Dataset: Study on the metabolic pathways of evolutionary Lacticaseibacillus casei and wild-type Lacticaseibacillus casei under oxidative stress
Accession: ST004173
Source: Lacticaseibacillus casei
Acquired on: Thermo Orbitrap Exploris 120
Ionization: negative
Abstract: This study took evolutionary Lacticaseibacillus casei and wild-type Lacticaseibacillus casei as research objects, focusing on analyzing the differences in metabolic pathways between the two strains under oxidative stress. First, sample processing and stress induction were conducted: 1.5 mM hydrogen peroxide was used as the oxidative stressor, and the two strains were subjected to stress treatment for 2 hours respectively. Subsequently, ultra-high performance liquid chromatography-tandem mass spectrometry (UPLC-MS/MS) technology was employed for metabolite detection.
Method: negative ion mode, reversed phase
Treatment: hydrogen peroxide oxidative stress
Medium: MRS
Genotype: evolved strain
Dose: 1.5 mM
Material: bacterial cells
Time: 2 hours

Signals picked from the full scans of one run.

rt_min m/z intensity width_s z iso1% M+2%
1.18 330.1136 1.8e6 3 1 19 -
1.18 552.2770 1.3e6 2 1 25 -
1.18 300.1201 1.3e6 3 - - -
1.18 330.1308 1.1e6 2 - - -
1.18 190.0722 1.1e6 2 - - -
1.18 355.1356 9.4e5 3 - - -
1.18 379.1356 8.7e5 3 - - -
1.18 407.1670 8.0e5 3 - - -
1.18 286.1044 7.8e5 3 - - -
1.18 160.0615 7.5e5 3 - - -
1.18 391.1655 5.0e5 3 - - -
1.18 649.7429 4.8e5 3 2 71 -
1.19 288.1200 1.4e6 3 - - -
1.19 165.0405 1.3e6 4 - - -
1.19 746.3581 9.6e5 2 1 29 -
1.19 228.0989 9.0e5 2 - - -
1.19 217.0464 7.7e5 3 - - -
1.19 100.0040 7.4e5 4 - - -
1.19 245.0779 7.4e5 3 - - -
1.19 133.0142 5.1e5 3 - - -
1.19 279.0388 4.7e5 3 - - -
1.19 258.1096 4.2e5 3 - - -
1.19 195.0510 3.5e6 3 1 8 16
1.19 685.2788 1.3e6 5 1 46 -
1.19 375.0256 1.1e6 4 - - -
1.19 437.1779 9.7e5 2 - - -
1.19 262.1297 6.1e5 2 - - -
1.19 338.1831 5.7e5 2 - - -
1.19 191.0343 5.4e5 3 - - -
1.19 477.1536 5.0e5 2 - - -
1.19 714.3425 4.9e5 3 - - -
1.19 384.1886 4.5e5 3 - - -
1.19 125.0244 4.4e5 4 - - -
1.19 306.1194 4.4e5 2 - - -
1.19 119.0350 2.4e6 20 - - -
1.19 361.1066 1.8e6 3 1 15 -
1.19 308.0987 1.7e6 3 - - -
1.19 358.1253 1.7e6 3 1 19 84
1.19 346.1617 1.5e6 2 1 16 -
1.19 454.1929 1.5e6 5 1 27 -
1.19 200.0564 1.2e6 3 - - -
1.19 284.0254 1.1e6 4 - - -
1.19 414.1993 8.2e5 3 1 21 -
1.19 303.0834 7.2e5 3 - - -
1.19 265.9887 7.1e5 4 - - -
1.19 491.1937 6.7e5 2 - - -
1.19 310.1508 5.9e5 2 - - -
1.19 471.2211 5.7e5 3 - - -
1.19 415.1830 5.2e5 2 - - -
1.19 457.6609 5.0e5 2 - - -
1.19 360.0987 4.9e5 3 - - -
1.19 346.1254 4.9e5 3 - - -
1.19 316.1153 4.6e5 3 - - -
1.19 186.0408 4.4e5 2 - - -
1.19 349.1616 4.4e5 3 - - -
1.20 144.0302 2.9e6 3 - - -
1.20 298.0793 1.2e6 2 - - -
1.20 78.9590 1.0e6 9 - - -
1.20 699.2952 9.0e5 4 1 39 -
1.20 324.0940 6.8e5 2 - - -
1.20 473.1524 4.4e5 3 - - -
1.20 406.1044 5.4e5 3 - - -
1.21 485.2365 1.7e6 3 1 21 -
1.21 387.1883 1.6e6 3 1 16 -
1.21 543.2054 1.1e6 3 - - -
1.21 363.1065 7.8e5 3 - - -
1.21 294.1206 5.2e5 3 - - -
1.21 184.0250 4.8e5 4 - - -
1.21 202.0357 4.5e5 4 - - -
1.21 327.1310 1.1e6 3 1 15 -
1.21 331.1621 9.8e5 5 - - -
1.21 299.1149 6.9e5 3 - - -
1.22 304.1514 1.7e6 4 1 13 -
1.22 99.0452 4.7e5 4 - - -
1.22 159.0411 4.3e5 3 - - -
1.23 611.2430 7.9e5 3 1 32 -
1.23 623.3268 5.0e5 3 1 41 -
1.24 230.1146 2.1e6 3 1 9 -
1.24 203.1038 8.5e5 3 - - -
1.24 213.0881 5.8e5 3 - - -
1.24 187.0724 5.0e5 4 - - -
1.24 415.1476 1.0e6 4 1 22 -
1.25 318.1307 9.1e5 3 1 16 -
1.25 125.0357 4.3e5 4 - - -
1.25 201.0881 1.1e6 3 - - -
1.25 228.0989 1.0e6 3 - - -
1.26 251.0784 8.9e5 3 - - -
1.26 393.1876 7.9e5 4 1 19 -
1.26 78.9590 7.6e5 12 - - -
1.26 268.0939 7.1e5 3 - - -
1.27 288.1565 1.3e6 3 1 13 -
1.27 613.2589 1.3e6 4 1 34 -
1.27 345.1778 8.4e5 3 1 23 -
1.27 381.1887 8.2e5 3 1 20 -
1.27 443.1420 4.8e5 4 - - -
1.28 571.2370 2.7e6 5 1 30 6
1.28 210.0884 7.5e5 6 - - -
1.28 343.2347 6.8e5 3 - - -
1.28 514.1790 6.7e5 5 - - -
1.28 327.0769 6.3e5 3 - - -
1.28 111.0087 2.8e6 3 - - -
1.28 540.2423 1.1e6 7 - - -
1.28 260.1252 8.9e5 3 - - -
1.28 346.1618 6.7e5 4 - - -
1.28 944.4079 4.7e5 5 1 50 -
1.29 144.0666 1.6e6 3 1 8 -
1.29 631.2042 1.5e6 5 1 29 -
1.29 485.2005 1.1e6 8 - - -
1.29 385.1364 7.4e5 4 - - -
1.29 182.0459 2.3e6 3 1 10 -
1.29 112.9863 8.4e5 2 - - -
1.30 111.0088 2.7e6 3 - - -
1.30 113.0244 2.0e6 6 - - -
1.30 421.1827 1.1e6 4 1 31 -
1.30 318.1671 9.1e5 3 - - -
1.30 369.1415 3.2e6 4 1 19 3
1.30 765.3906 1.6e6 6 1 39 10
1.31 330.1672 3.1e6 3 1 11 -
1.31 244.1303 1.8e6 4 - - -
1.31 272.1616 1.7e6 3 1 11 -
1.31 483.2209 1.6e6 6 1 23 -
1.31 329.1831 7.5e5 3 1 17 -
1.31 247.0394 1.7e6 7 - - -
1.31 188.0565 1.4e6 3 1 10 -
1.31 430.1943 4.8e5 4 - - -
1.32 566.2581 1.7e6 7 1 32 -
1.32 367.1722 9.4e5 3 - - -
1.32 170.0459 7.4e5 3 - - -
1.32 258.1460 6.1e5 4 - - -
1.32 316.1515 1.3e6 4 1 11 -
1.32 306.1195 5.1e5 3 - - -
1.32 364.1626 4.8e5 3 - - -
1.33 556.2375 2.2e6 5 1 26 6
1.33 270.1096 1.1e6 3 1 13 -
1.33 274.1409 2.5e6 4 1 13 -
1.33 852.3970 5.8e5 6 - - -
1.33 200.0565 5.6e5 4 - - -
1.33 173.0568 5.6e5 3 - - -
1.33 449.1890 4.2e5 3 - - -
1.34 160.0252 8.7e5 4 - - -
1.35 98.0247 1.1e6 5 - - -
1.35 399.1408 5.2e5 3 - - -
1.35 205.0354 3.2e6 4 1 8 -
1.35 298.1521 1.2e6 3 1 13 -
1.35 352.1149 8.2e5 3 - - -
1.36 325.1075 1.7e6 9 - - -
1.36 359.1571 1.3e6 4 1 13 -
1.36 267.0655 8.5e5 3 - - -
1.36 288.1221 7.1e5 4 - - -
1.36 300.1201 6.4e5 4 - - -
1.36 184.0616 5.4e5 5 - - -
1.37 387.2247 7.8e5 3 1 20 -
1.37 304.1515 2.2e6 3 1 14 -
1.37 318.1571 5.9e5 3 - - -
1.37 611.2432 5.5e5 5 1 40 -
1.38 355.1986 9.6e5 3 1 20 -
1.38 643.2335 7.1e5 6 - - -
1.38 278.1147 6.7e5 3 1 23 -
1.38 315.2038 4.5e5 3 - - -
1.38 91.0036 1.2e6 1 - - -
1.38 767.3690 8.4e5 6 1 39 15
1.38 870.3600 8.2e5 8 - - -
1.38 188.9492 4.9e5 47 - - -
1.38 213.0881 4.2e5 4 - - -
1.39 461.1891 5.6e5 3 1 21 -
1.39 524.2477 5.5e5 6 - - -
1.40 332.1464 5.4e5 7 1 18 -
1.40 331.1622 4.2e5 10 - - -
1.41 528.2426 1.1e6 5 - - -
1.41 351.1438 5.3e5 3 - - -
1.41 113.0244 1.8e6 13 - - -
1.41 201.1245 1.1e6 3 1 11 -
1.41 428.1787 1.0e6 6 1 17 -
1.42 346.1619 6.6e5 4 1 14 -
1.42 204.0878 5.0e5 3 - - -
1.43 142.0510 1.6e6 4 1 7 -
1.43 119.0350 1.3e6 1 1 7 -
1.43 257.0780 5.8e5 4 - - -
1.43 393.1184 4.3e5 4 - - -
1.43 357.1415 2.4e6 4 - - -
1.43 302.1359 2.1e6 3 1 14 -
1.43 438.2108 1.0e6 7 1 22 -
1.44 324.1203 5.8e5 3 - - -
1.44 363.1773 5.7e5 3 - - -
1.44 283.0685 3.3e6 4 1 12 -
1.44 431.1786 5.2e5 4 - - -
1.44 327.1312 1.6e6 4 1 16 -
1.44 421.1829 1.1e6 5 - - -
1.44 441.2104 7.2e5 4 - - -
1.45 598.2480 1.7e6 8 1 33 8
1.45 267.0988 1.1e6 3 1 11 -
1.45 130.0874 5.0e5 2 - - -
1.45 628.2585 1.9e6 8 - - -
1.45 288.1566 6.1e5 3 1 16 -
1.45 345.1779 6.0e5 3 1 17 -
1.45 78.9590 4.9e5 21 - - -
1.46 585.2462 1.2e6 8 - - -
1.47 231.0987 6.2e5 3 - - -
1.48 328.1152 2.0e6 4 1 14 -
1.48 391.1360 5.1e5 4 - - -
1.49 624.2758 5.5e5 4 1 33 -
1.49 249.1358 1.7e6 4 1 13 -
1.50 91.0037 1.4e6 8 - - -
1.50 349.1617 7.1e5 4 1 17 -
1.50 725.3230 5.4e5 6 1 30 -
1.50 188.0565 4.8e5 4 - - -
1.51 294.1097 1.1e6 3 1 16 -
1.51 89.0208 5.4e5 3 - - -
1.52 312.1203 1.6e6 5 1 14 -
1.52 274.1410 1.2e6 3 1 14 -
1.52 587.2522 5.3e5 9 - - -
1.52 369.1416 2.9e6 6 1 20 -
1.52 119.0350 1.2e6 1 - - -
1.52 357.1779 5.0e5 8 - - -
1.52 243.0624 4.9e5 6 - - -
1.52 668.2649 4.7e5 3 - - -
1.53 554.3060 8.9e5 5 1 24 11
1.53 335.1461 7.1e5 3 1 16 -
1.53 271.0937 6.4e5 4 1 14 -
1.53 586.2488 1.9e6 9 - - -
1.54 332.1465 1.2e6 4 - - -
1.54 175.0613 5.8e5 3 - - -
1.54 353.1466 1.1e6 5 - - -
1.55 202.0722 1.3e6 4 1 9 -
1.55 373.1729 1.1e6 4 - - -
1.55 292.1668 5.7e5 3 1 17 -
1.55 145.0507 5.4e5 4 - - -
1.56 88.0040 8.3e5 7 - - -
1.56 122.0248 5.5e5 44 - - -
1.56 119.0350 1.2e6 23 - - -
1.57 343.1985 9.7e5 3 1 16 -
1.57 89.0278 4.9e5 10 - - -
1.58 344.1826 1.2e6 4 1 13 -
1.58 445.1938 6.1e5 4 - - -
1.58 129.0194 3.5e6 4 1 6 -
1.58 251.1038 1.7e6 3 1 14 -
1.59 280.1071 5.4e5 3 - - -
1.60 441.2103 9.9e5 5 1 22 -
1.60 327.1302 4.9e5 5 1 17 -
1.60 623.2798 4.8e5 13 - - -
1.61 806.8284 4.8e5 10 - - -
1.61 102.0197 6.4e5 6 - - -
1.62 96.9696 2.9e6 2 - - -
1.62 91.0036 1.3e6 13 - - -
1.62 254.1623 4.3e5 4 - - -
1.62 113.0244 1.7e6 4 - - -
1.62 315.1675 1.3e6 4 1 16 -
1.62 366.1305 8.9e5 4 1 18 -
1.62 398.2044 8.1e5 5 - - -
1.62 499.2160 7.5e5 5 1 26 -
1.63 332.1464 1.7e6 4 1 14 -
1.64 629.2611 1.0e6 10 1 35 12
1.64 428.2150 7.4e5 5 - - -
1.64 72.9931 1.0e6 5 - - -
1.64 346.1618 7.0e5 4 - - -
1.64 374.1568 4.4e5 4 - - -
1.65 71.0138 1.1e6 9 - - -
1.65 410.1685 6.9e5 7 1 21 -
1.66 302.1358 2.0e6 5 1 13 -
1.67 515.1632 1.2e6 6 - - -
1.67 88.0040 7.8e5 32 - - -
1.67 257.0779 7.2e5 4 1 14 -
1.67 363.1773 4.3e5 4 - - -
1.69 180.0667 2.3e6 3 1 10 -
1.69 426.1630 1.6e6 8 1 21 -
1.69 281.1143 1.5e6 3 1 12 14
1.69 316.1515 7.5e5 9 - - -
1.70 188.0929 1.2e6 4 1 10 -
1.70 113.0244 1.6e6 1 - - -
1.70 292.1305 1.5e6 3 1 13 -
1.70 351.0597 1.1e6 12 - - -
1.70 258.1459 6.2e5 3 1 15 -
1.70 219.0775 5.8e5 4 - - -
1.70 249.0881 1.1e6 4 1 16 -
1.71 282.1096 1.5e6 6 - - -
1.71 115.0401 9.0e5 42 - - -
1.71 121.0295 5.5e5 47 - - -
1.73 267.0987 5.2e5 3 1 18 -
1.74 115.0401 1.3e6 7 - - -
1.74 274.1409 1.1e6 4 1 11 -
1.74 72.9931 7.4e5 3 - - -
1.75 96.9696 2.5e6 1 - - -
1.76 295.0936 8.8e5 7 - - -
1.76 330.1671 6.0e5 4 - - -
1.76 349.1616 6.0e5 6 1 19 -
1.77 259.0758 1.1e6 5 1 13 -
1.77 483.2210 1.5e6 17 - - -
1.77 71.0138 9.0e5 4 - - -
1.77 112.9862 5.8e5 1 - - -
1.77 341.1828 5.4e5 4 1 20 -
1.78 480.1736 5.1e5 4 1 21 -
1.79 245.1143 2.1e6 3 1 12 -
1.79 96.9696 2.3e6 2 - - -
1.80 423.1521 9.1e5 3 1 20 -
1.80 72.9931 8.5e5 3 - - -
1.80 296.1000 7.4e5 5 1 13 -
1.80 361.1728 5.1e5 3 1 13 -
1.81 316.1879 4.8e5 4 1 13 -
1.81 416.1787 4.2e5 8 1 21 -
1.81 265.1195 7.2e5 3 1 17 -
1.81 331.1623 5.7e5 5 1 15 -
1.81 360.1412 5.2e5 5 1 12 -
1.82 96.9696 2.4e6 3 - - -
1.82 121.0295 5.2e5 7 - - -
1.84 345.1778 2.6e6 4 1 16 -
1.84 96.9696 2.3e6 3 - - -
1.84 290.1148 1.4e6 4 1 15 -
1.84 89.0268 8.9e5 1 - - -
1.84 309.1095 5.5e5 3 1 20 -
1.84 180.8997 4.3e5 32 - - -
1.84 198.9364 1.4e6 43 - - -
1.84 332.1465 5.5e5 4 1 15 -
1.85 190.9285 2.2e6 33 - - -
1.85 115.0401 8.3e5 16 - - -
1.85 728.3229 4.5e5 13 1 39 -
1.85 374.1569 4.3e5 3 1 22 -
1.85 157.0619 5.2e5 4 1 8 -
1.85 359.1571 4.3e5 7 - - -
1.87 274.1409 1.5e6 4 1 13 -
1.87 241.0831 9.2e5 6 1 13 -
1.87 146.9386 1.5e6 33 - - -
1.88 327.1675 1.5e6 8 - - -
1.88 235.9262 1.3e6 42 - - -
1.88 608.2688 1.0e6 28 - - -
1.88 72.9931 9.2e5 5 - - -
1.88 295.0937 7.0e5 4 - - -
1.89 301.1518 5.7e5 6 - - -
1.89 279.0987 1.7e6 3 1 20 -
1.89 365.2027 4.4e5 10 - - -
1.90 288.1566 1.3e6 4 1 14 -
1.90 164.8362 7.7e5 24 - - -
1.90 281.0892 7.1e5 5 1 15 -
1.91 102.9488 4.7e5 42 - - -
1.91 429.1451 4.6e5 9 - - -
1.92 415.2310 7.0e5 3 1 20 -
1.92 364.1990 2.3e6 12 - - -
1.93 258.1460 2.4e6 3 1 12 -
1.93 91.0037 1.5e6 12 - - -
1.93 119.0350 8.8e5 2 - - -
1.94 160.8421 2.4e6 24 1 3 102
1.94 207.9312 4.7e5 33 - - -
1.95 346.1619 1.2e6 3 1 16 -
1.95 497.2368 9.2e5 7 1 25 -
1.95 195.8110 8.8e5 15 - - -
1.95 199.8051 5.3e5 14 - - -
1.95 96.9601 3.4e6 6 - - -
1.95 302.1359 8.3e5 3 1 17 -
1.96 452.1787 6.6e5 13 - - -
1.97 197.8080 1.1e6 18 - - -
1.97 276.0990 1.9e6 4 1 15 -
1.98 566.2583 8.7e5 11 - - -
1.98 601.2417 6.6e5 7 1 31 9
1.98 249.0881 5.2e5 4 - - -
1.98 357.2142 7.4e5 4 1 21 -
1.98 332.1827 5.5e5 4 1 17 -
1.98 312.0757 4.5e5 4 - - -
1.99 480.1734 4.9e5 3 1 27 -
2.00 440.1787 5.4e5 10 - - -
2.01 286.1773 1.4e6 5 1 18 -
2.02 244.1303 2.7e6 4 1 12 -
2.02 277.1194 2.3e6 3 1 15 -
2.03 322.1539 5.8e5 3 1 13 31
2.03 332.1463 1.7e6 4 1 14 13
2.04 360.1774 3.2e6 3 1 15 -
2.04 653.2561 7.0e5 3 1 37 -
2.04 158.0459 5.4e5 5 - - -
2.04 316.1514 2.8e6 3 1 17 5
2.04 373.1727 1.1e6 6 1 14 -
2.04 345.1777 8.8e5 4 1 16 -
2.04 112.9856 7.5e5 10 - - -
2.04 358.0920 5.4e5 6 - - -
2.04 315.1672 5.3e5 6 - - -
2.04 308.1252 4.5e5 3 - - -
2.05 188.0564 1.6e6 5 - - -
2.05 554.2581 1.0e6 6 1 31 -
2.05 324.1331 8.8e5 2 - - -
2.05 111.0088 8.6e5 5 - - -
2.05 372.1886 7.8e5 2 1 18 -
2.05 428.2149 6.5e5 3 - - -
2.05 338.1357 5.4e5 3 - - -
2.05 196.0615 4.5e5 4 - - -
2.05 344.1349 1.7e6 3 1 16 -
2.05 113.0244 1.5e6 16 - - -
2.05 593.1467 1.2e6 4 - - -
2.05 937.4508 7.4e5 6 - - -
2.05 416.0205 6.9e5 7 - - -
2.05 232.0591 6.2e5 5 - - -
2.05 627.2747 6.0e5 8 1 33 -
2.05 314.1721 5.0e5 4 - - -
2.05 377.1928 5.0e5 4 1 22 -
2.05 278.1034 4.9e5 4 1 18 -
2.06 217.1193 3.7e6 2 1 11 -
2.06 318.0098 1.1e6 6 - - -
2.06 213.1245 1.0e6 5 1 13 -
2.06 712.2204 9.8e5 4 1 42 16
2.06 437.0832 9.1e5 4 1 27 -
2.06 548.1489 8.6e5 3 1 27 17
2.06 389.1200 8.3e5 5 - - -
2.06 545.1226 7.7e5 5 - - -
2.06 112.9993 6.1e5 34 - - -
